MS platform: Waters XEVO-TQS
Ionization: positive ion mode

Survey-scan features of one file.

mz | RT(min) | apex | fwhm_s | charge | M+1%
354.088 | 18.20 | 4.2e6 | 123 | - | -
164.658 | 18.20 | 4.1e6 | 22 | - | -
354.216 | 18.20 | 4.1e6 | 136 | - | -
303.708 | 18.20 | 4.1e6 | 76 | - | -
192.187 | 18.20 | 3.6e6 | 32 | - | -
201.150 | 18.20 | 3.4e6 | 25 | - | -
148.716 | 18.20 | 3.3e6 | 28 | - | -
194.876 | 18.20 | 3.3e6 | 38 | - | -
114.272 | 18.20 | 3.3e6 | 28 | - | -
114.208 | 18.20 | 3.2e6 | 44 | - | -
206.719 | 18.20 | 2.9e6 | 22 | - | -
338.148 | 18.25 | 6.9e6 | 117 | - | -
252.045 | 18.25 | 4.4e6 | 25 | - | -
207.232 | 18.25 | 4.2e6 | 54 | - | -
162.801 | 18.25 | 4.1e6 | 41 | - | -
279.445 | 18.25 | 4.0e6 | 47 | - | -
312.414 | 18.25 | 3.9e6 | 66 | - | -
206.911 | 18.25 | 3.7e6 | 57 | - | -
364.075 | 18.25 | 3.6e6 | 76 | - | -
363.755 | 18.25 | 2.8e6 | 16 | - | -
304.604 | 18.30 | 5.8e6 | 172 | - | -
151.149 | 18.30 | 3.9e6 | 41 | - | -
193.083 | 18.30 | 3.9e6 | 38 | - | -
122.403 | 18.30 | 3.9e6 | 25 | - | -
202.302 | 18.30 | 3.8e6 | 93 | - | -
228.102 | 18.30 | 3.4e6 | 22 | - | -
210.881 | 18.35 | 5.2e6 | 54 | - | -
154.030 | 18.35 | 4.3e6 | 38 | - | -
154.670 | 18.35 | 3.9e6 | 51 | - | -
239.049 | 18.35 | 3.6e6 | 92 | - | -
98.074 | 18.35 | 3.5e6 | 66 | - | -
151.213 | 18.35 | 3.5e6 | 25 | - | -
201.022 | 18.35 | 3.3e6 | 54 | - | -
275.028 | 18.35 | 3.2e6 | 73 | - | -
205.183 | 18.35 | 3.1e6 | 13 | - | -
157.743 | 18.41 | 4.1e6 | 133 | - | -
114.144 | 18.41 | 3.7e6 | 60 | - | -
195.068 | 18.41 | 3.6e6 | 130 | - | -
149.612 | 18.46 | 4.4e6 | 82 | - | -
305.372 | 18.46 | 4.0e6 | 63 | - | -
171.060 | 18.46 | 3.4e6 | 41 | - | -
275.220 | 18.46 | 3.3e6 | 25 | - | -
114.080 | 18.51 | 4.3e6 | 13 | - | -
138.792 | 18.51 | 4.3e6 | 155 | - | -
223.813 | 18.51 | 3.5e6 | 66 | - | -
152.877 | 18.51 | 3.4e6 | 41 | - | -
205.247 | 18.51 | 3.4e6 | 47 | - | -
363.819 | 18.51 | 3.2e6 | 41 | - | -
146.795 | 18.51 | 3.2e6 | 19 | - | -
153.198 | 18.51 | 2.9e6 | 25 | - | -
346.086 | 18.57 | 5.9e6 | 197 | - | -
331.683 | 18.57 | 5.0e6 | 204 | - | -
185.016 | 18.57 | 4.8e6 | 66 | - | -
126.052 | 18.57 | 4.5e6 | 142 | - | -
184.184 | 18.57 | 4.1e6 | 41 | - | -
162.929 | 18.57 | 3.7e6 | 139 | - | -
224.133 | 18.57 | 3.6e6 | 60 | - | -
337.956 | 18.62 | 6.8e6 | 155 | - | -
125.924 | 18.62 | 4.7e6 | 112 | - | -
151.021 | 18.62 | 4.2e6 | 44 | - | -
153.134 | 18.62 | 4.1e6 | 28 | - | -
147.051 | 18.62 | 4.0e6 | 32 | - | -
227.910 | 18.62 | 3.9e6 | 66 | - | -
304.732 | 18.62 | 3.8e6 | 60 | - | -
132.454 | 18.67 | 4.8e6 | 13 | - | -
305.052 | 18.67 | 4.3e6 | 180 | - | -
207.103 | 18.67 | 4.2e6 | 114 | - | -
166.642 | 18.67 | 3.8e6 | 25 | - | -
162.737 | 18.67 | 3.8e6 | 35 | - | -
207.296 | 18.67 | 3.6e6 | 47 | - | -
163.249 | 18.67 | 3.5e6 | 60 | - | -
224.069 | 18.67 | 3.2e6 | 54 | - | -
110.238 | 18.67 | 3.0e6 | 19 | - | -
305.244 | 18.72 | 4.4e6 | 183 | - | -
210.304 | 18.72 | 4.2e6 | 123 | - | -
242.890 | 18.72 | 3.3e6 | 22 | - | -
346.278 | 18.78 | 5.0e6 | 190 | - | -
305.308 | 18.78 | 4.1e6 | 165 | - | -
164.658 | 18.78 | 4.0e6 | 41 | - | -
142.122 | 18.78 | 3.8e6 | 35 | - | -
363.883 | 18.78 | 3.5e6 | 22 | - | -
118.753 | 18.78 | 3.4e6 | 51 | - | -
193.147 | 18.78 | 3.4e6 | 28 | - | -
138.216 | 18.83 | 4.1e6 | 25 | - | -
170.932 | 18.83 | 4.0e6 | 28 | - | -
252.237 | 18.83 | 4.0e6 | 35 | - | -
118.113 | 18.83 | 3.9e6 | 57 | - | -
142.058 | 18.83 | 3.9e6 | 54 | - | -
183.352 | 18.83 | 3.8e6 | 22 | - | -
114.272 | 18.83 | 3.5e6 | 22 | - | -
153.006 | 18.83 | 3.4e6 | 57 | - | -
132.390 | 18.88 | 7.3e6 | 242 | - | -
119.009 | 18.88 | 5.5e6 | 109 | - | -
138.024 | 18.88 | 4.7e6 | 41 | - | -
275.092 | 18.88 | 4.1e6 | 44 | - | -
304.988 | 18.93 | 4.9e6 | 187 | - | -
154.222 | 18.93 | 4.2e6 | 60 | - | -
354.024 | 18.93 | 4.1e6 | 102 | - | -
151.021 | 18.93 | 3.8e6 | 25 | - | -
346.406 | 18.93 | 3.6e6 | 28 | - | -
119.137 | 18.99 | 5.2e6 | 73 | - | -
137.448 | 18.99 | 5.0e6 | 83 | - | -
304.924 | 18.99 | 4.1e6 | 66 | - | -
275.156 | 18.99 | 4.0e6 | 73 | - | -
184.824 | 18.99 | 3.8e6 | 35 | - | -
333.667 | 18.99 | 3.7e6 | 51 | - | -
131.686 | 19.04 | 6.7e6 | 175 | - | -
278.805 | 19.04 | 6.2e6 | 283 | - | -
243.147 | 19.04 | 4.8e6 | 32 | - | -
119.201 | 19.04 | 4.4e6 | 74 | - | -
304.860 | 19.04 | 4.3e6 | 19 | - | -
152.941 | 19.04 | 3.7e6 | 22 | - | -
153.966 | 19.04 | 3.6e6 | 38 | - | -
228.230 | 19.04 | 3.4e6 | 32 | - | -
141.866 | 19.04 | 3.4e6 | 57 | - | -
312.414 | 19.09 | 5.3e6 | 118 | - | -
336.932 | 19.09 | 4.8e6 | 33 | - | -
139.561 | 19.09 | 4.2e6 | 54 | - | -
138.728 | 19.09 | 4.0e6 | 61 | - | -
345.638 | 19.09 | 3.9e6 | 28 | - | -
152.173 | 19.09 | 3.9e6 | 66 | - | -
201.726 | 19.09 | 3.6e6 | 22 | - | -
226.950 | 19.09 | 3.3e6 | 28 | - | -
118.945 | 19.14 | 5.1e6 | 96 | - | -
139.113 | 19.14 | 4.8e6 | 223 | - | -
305.308 | 19.14 | 4.4e6 | 26 | - | -
195.196 | 19.14 | 4.0e6 | 92 | - | -
227.014 | 19.14 | 3.8e6 | 19 | - | -
114.015 | 19.14 | 3.8e6 | 22 | - | -
311.582 | 19.14 | 3.7e6 | 32 | - | -
359.786 | 19.14 | 3.5e6 | 51 | - | -
162.673 | 19.14 | 3.3e6 | 25 | - | -
113.887 | 19.14 | 3.0e6 | 28 | - | -
279.253 | 19.20 | 7.2e6 | 270 | - | -
247.116 | 19.20 | 6.5e6 | 248 | - | -
246.732 | 19.20 | 5.9e6 | 213 | - | -
345.766 | 19.20 | 4.3e6 | 197 | - | -
195.068 | 19.20 | 4.0e6 | 41 | - | -
354.152 | 19.20 | 4.0e6 | 185 | - | -
354.344 | 19.20 | 3.8e6 | 87 | - | -
181.367 | 19.20 | 3.5e6 | 35 | - | -
246.924 | 19.25 | 7.3e6 | 245 | - | -
125.988 | 19.25 | 5.3e6 | 150 | - | -
157.743 | 19.25 | 4.9e6 | 32 | - | -
167.346 | 19.25 | 4.8e6 | 64 | - | -
354.216 | 19.25 | 3.7e6 | 19 | - | -
212.161 | 19.25 | 3.5e6 | 26 | - | -
345.958 | 19.30 | 6.0e6 | 238 | - | -
119.073 | 19.30 | 5.0e6 | 96 | - | -
279.381 | 19.30 | 4.8e6 | 223 | - | -
305.116 | 19.30 | 4.2e6 | 200 | - | -
118.881 | 19.30 | 4.1e6 | 68 | - | -
113.951 | 19.30 | 4.1e6 | 63 | - | -
227.910 | 19.30 | 4.0e6 | 42 | - | -
226.437 | 19.30 | 3.8e6 | 77 | - | -
170.868 | 19.30 | 3.4e6 | 36 | - | -
353.832 | 19.30 | 3.2e6 | 44 | - | -
124.707 | 19.36 | 5.6e6 | 245 | - | -
150.445 | 19.36 | 4.6e6 | 140 | - | -
209.216 | 19.36 | 4.3e6 | 26 | - | -
227.206 | 19.36 | 4.3e6 | 30 | - | -
114.144 | 19.36 | 4.1e6 | 42 | - | -
178.870 | 19.41 | 5.9e6 | 55 | - | -
247.308 | 19.41 | 5.8e6 | 166 | - | -
252.237 | 19.41 | 4.8e6 | 30 | - | -
337.124 | 19.41 | 4.4e6 | 30 | - | -
227.270 | 19.41 | 4.3e6 | 30 | - | -
98.009 | 19.41 | 3.3e6 | 20 | - | -
132.454 | 19.48 | 4.2e6 | 23 | - | -
144.555 | 19.48 | 4.0e6 | 96 | - | -
127.012 | 19.48 | 3.4e6 | 20 | - | -
179.062 | 19.53 | 5.3e6 | 58 | - | -
336.868 | 19.53 | 4.5e6 | 52 | - | -
337.060 | 19.58 | 4.3e6 | 90 | - | -
139.049 | 19.64 | 5.6e6 | 112 | - | -
345.830 | 19.64 | 4.8e6 | 242 | - | -
125.412 | 19.64 | 4.2e6 | 128 | - | -
125.796 | 19.64 | 3.7e6 | 42 | - | -
126.052 | 19.69 | 5.6e6 | 45 | - | -
149.612 | 19.69 | 5.5e6 | 52 | - | -
178.934 | 19.69 | 5.5e6 | 45 | - | -
126.116 | 19.69 | 5.3e6 | 229 | - | -
146.795 | 19.69 | 4.5e6 | 36 | - | -
186.041 | 19.69 | 4.1e6 | 25 | - | -
278.613 | 19.74 | 5.2e6 | 235 | - | -
193.019 | 19.74 | 4.8e6 | 49 | - | -
209.664 | 19.74 | 4.6e6 | 13 | - | -
228.166 | 19.74 | 4.5e6 | 49 | - | -
354.088 | 19.74 | 3.8e6 | 61 | - | -
247.244 | 19.80 | 6.3e6 | 238 | - | -
195.004 | 19.80 | 4.4e6 | 33 | - | -
225.605 | 19.80 | 4.0e6 | 90 | - | -
171.060 | 19.80 | 3.9e6 | 39 | - | -
243.018 | 19.80 | 3.7e6 | 93 | - | -
239.177 | 19.80 | 3.4e6 | 42 | - | -
151.085 | 19.85 | 3.7e6 | 25 | - | -
138.792 | 19.90 | 5.7e6 | 80 | - | -
345.702 | 19.90 | 3.6e6 | 19 | - | -
139.241 | 19.95 | 4.8e6 | 251 | - | -
151.917 | 19.95 | 4.3e6 | 128 | - | -
